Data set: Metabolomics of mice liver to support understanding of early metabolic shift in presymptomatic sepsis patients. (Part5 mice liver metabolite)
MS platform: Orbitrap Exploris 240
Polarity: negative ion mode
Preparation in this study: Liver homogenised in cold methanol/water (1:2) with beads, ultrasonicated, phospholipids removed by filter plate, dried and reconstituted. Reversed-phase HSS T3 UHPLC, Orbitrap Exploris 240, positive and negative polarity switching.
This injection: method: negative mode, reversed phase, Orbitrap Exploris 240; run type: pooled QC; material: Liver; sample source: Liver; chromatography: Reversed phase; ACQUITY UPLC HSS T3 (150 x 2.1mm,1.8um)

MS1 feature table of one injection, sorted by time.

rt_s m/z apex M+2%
75 339.838 1.9e5 -
75 217.048 1.3e5 -
75 260.137 8.7e4 -
75 341.836 6.3e4 -
76 339.110 2.0e5 -
76 242.052 1.6e5 -
76 118.993 1.3e5 -
76 187.038 9.9e4 -
76 267.030 9.2e4 -
76 249.020 9.2e4 -
76 247.058 8.4e4 -
76 229.047 5.9e4 -
76 247.810 5.7e4 -
76 221.025 4.2e4 -
76 247.041 2.2e5 -
76 151.061 2.1e5 -
76 260.089 1.9e5 -
76 194.103 1.7e5 -
76 397.116 1.6e5 -
76 120.013 7.7e4 -
76 197.067 5.3e4 -
76 396.120 4.5e4 -
77 323.060 3.0e5 -
77 162.983 1.7e5 -
77 159.870 1.6e5 -
77 308.099 1.3e5 -
77 178.881 8.7e4 -
77 162.077 8.4e4 -
77 230.126 5.6e4 -
78 350.070 4.0e4 -
78 339.898 2.5e5 -
78 341.895 2.2e5 -
78 164.039 1.5e5 -
78 313.950 1.5e5 34
78 293.013 1.3e5 -
78 387.115 9.8e4 -
78 307.915 9.5e4 -
78 275.002 9.0e4 -
78 174.088 8.1e4 -
78 161.850 7.8e4 -
78 297.955 7.3e4 -
78 343.892 6.8e4 -
78 209.834 6.5e4 -
78 272.054 5.9e4 -
78 301.926 5.9e4 -
78 341.109 4.1e4 -
79 197.808 2.7e5 -
79 164.836 2.5e5 -
79 244.142 2.2e5 -
79 195.811 2.1e5 -
79 199.805 1.2e5 -
79 255.822 1.2e5 -
79 257.819 1.1e5 -
79 239.931 1.1e5 -
79 335.929 1.1e5 -
79 187.861 1.0e5 -
79 242.079 8.6e4 -
79 185.845 7.3e4 -
79 214.997 7.2e4 -
79 189.858 6.5e4 -
79 357.104 5.9e4 -
79 158.847 4.5e4 -
79 265.015 4.2e4 -
80 247.963 1.8e5 -
80 177.041 9.2e4 -
80 310.968 8.1e4 -
80 172.830 7.2e4 -
80 271.915 6.4e4 -
80 382.921 5.8e4 -
80 293.968 5.7e4 -
80 220.083 2.8e5 -
80 308.971 2.7e5 -
80 110.985 2.6e5 -
80 345.864 2.6e5 -
80 175.072 2.5e5 -
80 216.099 2.2e5 -
80 347.861 2.0e5 -
80 233.078 1.9e5 -
80 344.948 1.8e5 -
80 145.062 1.6e5 -
80 283.939 1.6e5 -
80 319.000 1.4e5 -
80 170.833 1.1e5 -
80 266.088 1.1e5 -
80 346.944 1.0e5 -
80 495.001 9.1e4 -
80 313.881 7.8e4 -
80 380.924 7.5e4 -
80 459.024 6.0e4 -
80 384.073 5.8e4 -
80 307.892 5.6e4 -
80 247.986 4.6e4 -
80 141.936 4.5e4 -
81 274.919 1.9e5 -
81 284.947 1.1e5 -
81 254.986 8.1e4 -
81 168.836 7.2e4 -
81 369.898 5.8e4 -
81 312.892 5.1e4 -
81 290.172 4.6e4 -
82 368.059 2.5e5 -
82 152.002 2.4e5 -
82 110.976 1.4e5 -
82 179.928 3.0e5 -
82 189.957 1.8e5 -
82 181.925 1.1e5 -
82 225.934 9.2e4 -
82 114.031 8.4e4 -
82 235.963 6.8e4 -
82 97.004 6.4e4 -
82 254.935 5.6e4 -
82 219.899 5.2e4 -
82 274.152 4.5e4 -
82 256.933 3.9e4 -
83 300.040 2.0e5 -
83 166.029 1.1e5 -
83 339.838 1.1e5 -
83 191.073 6.8e4 -
83 161.004 4.5e4 -
83 207.009 4.3e4 -
84 102.949 2.8e5 -
84 146.082 2.4e5 -
84 152.120 1.9e5 -
84 126.881 1.7e5 -
84 170.871 1.2e5 -
84 180.973 1.2e5 -
84 136.910 1.1e5 -
84 128.878 1.1e5 -
84 183.848 9.8e4 -
84 172.868 9.4e4 -
84 273.121 8.4e4 -
84 105.019 6.9e4 -
84 315.950 5.4e4 -
84 246.955 4.6e4 -
84 558.065 1.3e5 -
84 246.110 9.5e4 -
84 215.067 7.0e4 -
84 238.858 4.8e4 -
84 210.885 4.4e4 -
84 138.907 4.2e4 -
85 261.073 2.5e5 -
85 207.976 4.6e4 -
85 173.926 4.5e4 -
85 213.889 4.1e4 -
86 207.837 2.3e5 -
86 205.840 2.3e5 -
86 219.846 1.7e5 -
86 180.900 1.1e5 -
86 219.863 9.2e4 -
86 163.847 9.0e4 -
86 511.793 5.7e4 -
86 301.905 4.1e4 -
86 233.078 1.6e5 -
86 343.995 1.1e5 -
87 476.003 1.6e5 -
87 486.032 1.2e5 -
87 302.147 1.1e5 -
87 501.951 9.1e4 -
87 440.026 8.8e4 -
87 441.033 8.5e4 -
87 503.948 8.3e4 -
87 429.997 6.6e4 39
87 469.968 4.1e4 -
88 161.046 2.7e5 -
88 219.099 2.0e5 -
88 203.067 1.4e5 -
88 246.110 9.1e4 -
88 502.178 8.7e4 -
88 400.092 7.5e4 -
88 157.931 7.1e4 -
88 281.088 3.9e4 -
88 283.078 2.5e5 -
88 102.949 2.3e5 -
88 259.986 2.3e5 -
88 417.917 1.8e5 -
88 220.083 1.5e5 -
88 249.958 1.3e5 -
88 267.994 1.3e5 -
88 239.930 1.3e5 -
88 142.051 1.3e5 -
88 214.989 1.2e5 -
88 266.088 8.1e4 -
88 241.926 7.0e4 -
88 258.979 7.0e4 -
88 442.030 4.8e4 -
88 251.955 4.5e4 -
88 116.072 4.3e4 -
88 580.851 4.2e4 -
90 501.951 7.4e4 -
90 230.023 4.4e4 -
90 237.934 2.8e5 -
90 346.944 2.7e5 14
90 354.976 2.5e5 27
90 275.908 2.5e5 -
90 247.962 1.5e5 -
90 308.971 1.3e5 36
90 319.000 1.3e5 -
90 365.005 1.2e5 -
90 380.924 1.0e5 -
90 119.035 9.7e4 -
90 382.921 7.5e4 -
90 178.880 5.1e4 -
91 219.845 2.0e5 -
91 187.874 1.1e5 -
91 257.819 1.1e5 -
91 153.913 7.7e4 -
91 228.846 7.3e4 -
91 303.922 6.0e4 -
91 123.878 5.3e4 -
91 230.843 5.2e4 -
91 305.918 5.2e4 -
91 220.909 5.0e4 -
91 240.872 4.3e4 -
92 100.934 2.8e5 -
92 129.936 2.0e5 -
92 163.847 1.7e5 -
92 161.850 1.5e5 -
92 209.834 1.4e5 -
92 238.875 1.3e5 -
92 219.863 1.2e5 -
92 199.899 1.1e5 -
92 123.902 1.0e5 -
92 129.867 1.0e5 -
92 173.926 9.8e4 -
92 148.879 8.4e4 -
92 144.923 7.9e4 -
92 189.870 7.8e4 -
92 223.902 7.1e4 -
92 248.904 7.1e4 -
92 213.873 6.6e4 -
92 133.907 6.5e4 -
92 119.907 6.3e4 -
92 85.947 5.9e4 -
92 293.885 4.5e4 -
92 291.953 4.0e4 -
92 91.912 4.0e4 -
93 233.930 1.8e5 -
93 130.062 1.6e5 -
93 170.941 1.6e5 -
93 549.168 1.2e5 -
93 153.982 8.1e4 -
93 197.940 4.9e4 -
93 160.062 2.7e5 -
93 191.020 2.6e5 -
93 102.949 2.5e5 -
93 232.931 2.4e5 -
93 261.073 1.8e5 -
93 188.941 1.7e5 -
93 129.019 1.6e5 -
93 111.009 1.5e5 -
93 203.067 1.5e5 -
93 216.099 1.4e5 -
93 208.986 1.3e5 -
93 479.000 1.2e5 -
93 229.937 1.1e5 -
93 142.999 1.0e5 -
93 199.072 9.3e4 -
93 299.099 8.1e4 -
93 157.931 8.1e4 -
93 175.942 8.1e4 -
93 304.115 7.8e4 -
93 185.947 7.8e4 -
93 143.952 7.4e4 -
93 185.057 6.7e4 -
93 113.989 6.1e4 -
93 141.936 5.2e4 -
93 189.940 4.9e4 -
93 85.029 4.7e4 -
93 299.919 4.5e4 -
93 210.983 4.5e4 -
93 186.934 4.3e4 -
93 229.083 3.9e4 -
94 315.885 2.2e5 -
94 254.015 1.9e5 -
94 287.002 1.8e5 -
94 317.882 1.4e5 -
94 325.914 9.5e4 -
94 289.937 9.4e4 -
94 279.908 8.8e4 -
94 355.009 7.6e4 -
94 335.942 5.7e4 -
94 253.131 5.4e4 -
94 236.005 4.8e4 -
96 257.879 2.0e5 -
96 259.876 1.4e5 -
96 177.913 1.4e5 -
96 215.937 1.3e5 -
96 331.948 1.2e5 -
96 222.911 8.0e4 -
96 159.011 7.6e4 -
96 232.939 7.2e4 -
96 71.014 7.2e4 -
96 390.870 7.2e4 -
96 227.937 6.9e4 -
96 171.947 5.8e4 -
97 125.018 1.5e5 -
97 228.081 8.0e4 -
97 102.949 2.6e5 -
97 339.838 1.0e5 -
97 207.051 8.9e4 -
97 183.848 8.7e4 -
98 255.822 1.2e5 -
99 219.845 2.0e5 -
99 163.847 1.9e5 -
99 209.834 1.6e5 -
99 197.808 1.3e5 -
99 257.819 1.1e5 -
99 199.805 5.9e4 -
100 100.934 2.0e5 -
100 129.936 1.8e5 -
100 144.923 6.9e4 -
100 230.843 4.6e4 -
100 119.908 3.9e4 -
100 102.934 6.9e4 -
100 249.055 6.1e4 -
102 161.850 1.9e5 -
103 141.912 4.6e4 -
103 210.879 4.9e4 -
104 102.949 2.9e5 -
104 187.874 1.6e5 -
104 153.912 1.3e5 -
104 189.871 1.2e5 -
104 293.885 9.7e4 -
104 213.873 9.4e4 -
104 275.919 8.5e4 -
104 143.884 7.6e4 -
104 228.846 7.6e4 -
104 91.912 7.4e4 -
104 265.890 7.2e4 -
104 165.844 6.4e4 -
104 169.907 6.2e4 -
104 171.879 5.2e4 -
104 85.947 5.0e4 -
104 155.910 5.0e4 -
104 145.881 4.9e4 -
104 240.872 4.8e4 -
104 157.863 4.5e4 -
105 163.941 1.7e5 -
105 199.899 1.5e5 -
105 123.902 1.4e5 -
105 179.936 1.3e5 -
105 223.902 1.1e5 -
105 133.907 1.0e5 -
105 248.904 7.9e4 -
105 656.715 7.7e4 13
105 303.913 7.1e4 -
105 494.790 6.2e4 -
105 463.794 5.0e4 -
105 453.787 5.0e4 -
105 122.894 4.8e4 -
105 315.864 4.3e4 -
106 201.136 1.5e5 -
106 180.900 1.4e5 -
106 336.859 1.4e5 35
106 307.856 1.2e5 -
106 511.793 1.2e5 -
106 465.787 8.8e4 13
106 162.893 6.0e4 -
106 220.909 6.0e4 -
106 257.914 5.9e4 -
106 344.866 5.8e4 -
106 252.916 5.6e4 -
106 498.785 4.3e4 -
106 461.795 4.0e4 -
106 231.871 8.1e4 -
106 182.897 4.4e4 -
106 196.073 4.0e4 -
107 230.115 1.4e5 -
107 221.842 1.3e5 -
108 238.875 1.3e5 -
108 129.867 1.3e5 -
108 123.878 9.0e4 -
108 148.879 8.1e4 -
108 352.853 7.0e4 -
108 283.856 5.9e4 -
108 125.899 5.5e4 -
108 242.888 5.1e4 -
108 496.790 4.4e4 -
108 322.045 8.9e4 -
108 254.982 5.8e4 -
109 101.941 1.3e5 -
109 203.889 4.3e4 -
110 400.055 2.9e5 -
110 250.965 2.7e5 -
110 446.061 2.7e5 -
110 270.010 2.6e5 -
110 328.982 2.4e5 -
110 361.136 2.2e5 -
110 251.973 1.9e5 -
110 348.859 1.9e5 -
110 240.937 1.7e5 -
110 582.866 1.4e5 -
110 143.935 1.4e5 -
110 232.931 1.3e5 -
110 307.000 1.0e5 -
110 374.987 9.9e4 -
110 258.999 9.5e4 -
110 242.934 9.1e4 -
110 252.963 8.9e4 -
110 373.927 8.8e4 -
